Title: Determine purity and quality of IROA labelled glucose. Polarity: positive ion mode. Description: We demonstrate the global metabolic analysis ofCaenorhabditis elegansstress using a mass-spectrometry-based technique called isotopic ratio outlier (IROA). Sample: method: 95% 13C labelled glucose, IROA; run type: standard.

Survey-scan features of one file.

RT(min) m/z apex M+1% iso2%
2.72 136.073 1.9e5 - -
2.72 96.961 1.7e5 - -
2.73 133.064 3.4e5 - -
2.73 130.050 1.9e5 - -
2.73 97.102 1.8e5 - -
2.73 91.028 9.5e5 - -
2.73 103.039 8.5e5 - -
2.73 141.964 2.5e5 - -
2.73 141.954 2.0e5 - -
2.73 87.526 2.0e5 - -
2.73 89.051 1.9e5 - -
2.73 190.090 1.6e5 - -
2.73 712.235 1.5e5 - -
2.74 99.014 3.5e5 - -
2.74 205.195 1.5e5 - -
2.74 332.279 2.7e5 - -
2.74 114.963 2.3e5 - -
2.74 196.557 1.8e5 - -
2.74 99.034 1.8e5 - -
2.75 133.064 3.1e5 - -
2.75 175.050 2.1e5 - -
2.75 104.034 2.0e5 - -
2.75 149.060 1.7e5 - -
2.75 102.049 1.6e5 - -
2.75 129.959 1.5e5 - -
2.76 88.024 1.9e6 - -
2.76 128.019 8.9e5 - -
2.77 162.112 1.9e5 - -
2.77 164.115 1.7e5 - -
2.78 116.107 1.8e5 - -
2.78 106.992 1.7e5 - -
2.78 217.159 1.6e5 - -
2.78 102.971 4.9e5 - -
2.78 205.195 1.7e5 - -
2.78 195.034 1.6e5 - -
2.79 133.064 3.3e5 - -
2.79 83.537 1.8e5 - -
2.79 163.998 1.7e5 - -
2.79 141.964 2.7e5 - -
2.79 102.049 2.0e5 - -
